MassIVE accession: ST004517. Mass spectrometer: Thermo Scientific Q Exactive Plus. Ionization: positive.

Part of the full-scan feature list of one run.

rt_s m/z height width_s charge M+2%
150 86.0965 1.2e6 25 - -
151 253.1543 7.5e5 8 - -
151 120.0760 5.4e5 11 - -
156 118.0861 3.7e6 28 - -
156 101.0726 1.1e6 15 - -
156 408.1759 6.7e5 6 1 -
156 243.0973 5.2e5 10 - -
156 265.0790 5.2e5 8 - -
157 166.0784 1.7e6 8 - -
157 231.1701 8.0e5 84 - -
157 166.0759 5.2e5 17 - -
157 120.0759 1.1e6 7 - -
157 265.1543 9.7e5 8 1 -
157 100.0821 4.7e5 3 - -
158 174.1276 6.3e5 646 - -
159 91.0540 1.5e6 8 1 -
159 120.0850 1.3e6 8 1 7
160 131.0489 3.9e6 7 1 -
160 121.0779 6.6e5 9 1 -
160 139.9821 4.9e5 215 - -
160 107.0489 2.5e6 10 1 -
160 331.1646 1.1e6 5 1 -
160 93.0697 5.9e5 12 - -
161 149.0596 2.5e6 9 - -
161 167.0834 1.2e6 11 - -
161 328.1386 6.0e5 15 - -
161 118.0650 5.7e5 8 - -
162 98.5119 2.6e6 5 - -
162 166.0802 2.6e6 5 - -
162 120.0770 1.3e6 7 - -
163 205.0971 1.5e6 85 - -
163 158.9613 9.2e5 216 - -
163 120.0861 8.2e5 9 - -
164 98.5120 2.4e6 16 - -
164 219.1337 1.9e6 9 1 -
170 254.1597 1.1e6 11 1 -
170 191.0912 7.2e5 11 1 -
171 255.1449 1.7e6 14 1 -
171 238.1184 1.3e6 14 1 -
175 246.1448 1.4e6 8 1 -
176 260.1604 5.8e5 9 1 -
179 203.1390 2.1e6 8 1 -
180 255.6314 8.8e5 29 2 -
184 115.0389 5.0e5 13 - -
185 188.0705 9.7e5 83 - -
191 227.1025 1.9e6 10 1 -
191 143.1178 1.6e6 8 1 -
191 219.1339 1.1e6 8 1 -
192 86.0965 1.4e6 33 - -
197 100.1119 5.8e5 540 - -
198 246.1447 4.6e5 8 1 -
201 243.1338 1.8e6 8 1 -
203 212.1492 6.2e5 10 1 -
207 260.1605 4.7e5 7 1 -
209 209.1019 1.2e6 8 1 -
210 254.1596 2.9e6 7 1 1
217 203.1390 1.8e6 6 1 -
217 91.0389 5.4e5 14 - -
218 88.0757 1.9e6 11 - -
219 443.2020 4.9e5 30 1 -
220 100.0756 4.1e6 13 - -
221 118.0861 2.8e6 48 - -
221 233.1495 2.1e6 7 1 -
223 350.1708 9.0e5 6 1 -
228 247.1112 5.5e5 19 - -
229 247.1287 2.3e6 5 1 13
229 480.2183 1.3e6 15 1 -
230 365.1916 7.5e5 21 1 -
230 255.1338 5.5e5 6 1 -
231 88.0757 2.0e6 12 - -
231 162.0550 2.3e6 6 1 -
231 190.0498 5.1e5 6 1 -
234 261.1444 1.5e6 5 1 -
234 243.1339 5.6e5 5 1 -
236 167.0452 1.5e6 5 1 -
237 105.0699 1.8e6 6 1 -
237 122.0964 1.1e6 8 1 -
241 452.2236 9.2e5 5 1 -
242 211.1077 6.5e5 86 - -
243 86.0965 9.7e5 13 - -
244 255.1338 8.6e5 5 1 -
244 237.1233 5.6e5 5 - -
245 88.0758 2.1e6 12 - -
245 254.1498 1.5e6 5 1 -
245 148.1120 5.9e5 6 1 -
249 339.1549 5.8e5 4 1 -
249 236.1156 5.1e5 4 2 -
250 88.0758 2.0e6 5 - -
253 462.2441 3.8e6 10 1 4
255 88.0757 2.2e6 7 - -
258 261.1443 5.8e5 5 1 -
258 86.0965 1.0e6 14 - -
258 427.2184 6.8e5 5 1 -
259 298.1859 3.8e6 6 1 3
259 235.1176 2.4e6 4 1 -
259 270.1546 1.9e6 7 1 -
260 286.1339 1.7e6 4 2 -
262 245.1495 2.0e6 4 1 -
262 454.1848 8.0e5 4 1 -
263 127.0753 6.0e5 6 - -
264 496.1919 2.2e6 9 1 4
265 296.1352 1.0e6 4 1 -
266 345.1303 1.6e6 3 1 -
267 226.1130 4.6e5 3 - -
268 223.1078 8.6e5 4 - -
268 261.1308 8.4e5 5 - -
268 133.0858 5.2e5 4 - -
270 409.1864 3.4e6 4 1 -
270 159.0916 1.9e6 5 - -
270 132.0806 1.2e6 5 - -
270 144.0807 1.2e6 9 - -
270 206.0949 6.7e5 5 - -
270 113.0596 4.5e5 379 - -
270 118.0862 2.9e6 178 - -
270 146.0599 2.3e6 5 1 -
270 118.0650 1.3e6 5 1 -
270 130.0649 1.2e6 5 - -
271 88.0757 2.2e6 14 - -
271 388.1609 9.3e5 4 1 -
271 224.1116 6.7e5 5 2 -
272 253.1280 4.1e6 4 1 -
272 270.1545 3.5e6 4 1 -
272 275.1098 7.5e5 5 - -
273 206.0447 8.5e5 4 - -
273 332.1812 4.6e5 8 1 -
273 86.0965 8.7e5 49 - -
274 116.0705 1.7e6 26 1 -
274 457.3015 4.6e5 8 1 -
275 237.1233 8.1e5 4 1 -
275 248.1393 5.2e5 9 - -
275 267.1338 4.9e5 4 1 -
277 391.7047 8.8e5 9 1 -
278 139.1230 3.1e6 5 1 -
278 122.0964 2.6e6 5 1 -
278 310.6786 7.1e5 9 2 -
278 209.1384 2.5e6 8 1 -
278 183.1129 2.3e6 5 1 -
278 254.1961 1.3e6 9 1 -
279 316.1965 9.8e5 11 - -
280 218.1389 1.0e6 4 1 -
281 88.0758 2.2e6 13 - -
283 187.1441 7.7e5 4 1 -
284 522.2652 1.8e6 7 1 5
284 295.1288 9.4e5 4 1 -
285 249.1234 1.4e6 3 1 -
287 452.1595 8.5e5 4 1 -
291 88.0757 2.3e6 10 - -
291 234.1337 1.5e6 4 1 -
291 190.0499 9.8e5 3 - -
291 268.1754 8.6e5 7 1 -
291 229.1184 8.5e5 5 1 -
291 240.1441 5.5e5 5 - -
293 480.2184 1.8e6 4 1 5
294 201.1596 3.3e6 5 1 -
294 478.2754 1.1e6 9 1 4
295 393.2227 4.0e6 15 1 3
296 342.2121 3.0e6 7 1 2
296 207.1016 6.5e5 4 1 -
296 327.0214 5.0e5 3 - -
297 279.1438 1.1e6 4 1 -
297 540.2544 7.5e5 12 1 7
297 241.1182 6.8e5 5 - -
299 426.2342 6.0e5 4 1 -
301 564.2868 1.1e6 5 1 -
301 295.1651 7.6e5 4 1 -
301 263.1386 4.5e5 7 - -
302 223.1176 1.4e6 5 1 -
302 225.1234 1.2e6 25 - -
303 113.9638 9.5e5 23 - -
303 305.1568 7.2e5 3 1 -
303 452.2234 6.1e5 3 1 -
304 197.1284 1.2e6 4 1 -
305 161.1073 2.5e6 4 1 -
306 89.0597 8.3e5 7 1 -
307 319.1510 7.5e5 3 1 -
307 259.1652 1.2e6 3 1 -
308 297.1542 2.6e6 3 1 -
308 265.1545 1.6e6 4 1 -
308 360.2225 1.2e6 9 1 -
309 248.1393 1.9e6 4 1 -
309 263.1425 6.7e5 3 - -
310 282.1547 9.3e5 4 - -
310 254.1234 6.4e5 4 - -
311 88.0757 2.3e6 13 - -
314 247.1076 5.3e5 5 1 -
314 347.2174 5.3e5 5 1 -
315 253.1644 3.3e6 6 1 -
315 298.2223 1.5e6 7 1 -
315 270.1910 1.5e6 5 1 -
315 310.6784 1.2e6 12 2 -
317 289.1757 2.3e6 4 1 -
317 88.0757 2.4e6 41 - -
319 208.0604 4.1e6 4 1 -
319 269.1130 2.1e6 3 1 -
319 162.0549 1.2e6 4 1 -
320 726.3393 6.1e5 3 1 -
320 480.2182 5.2e5 3 1 -
321 301.1756 4.5e5 5 1 -
321 457.2174 2.9e6 4 1 4
321 564.2870 9.8e5 4 1 -
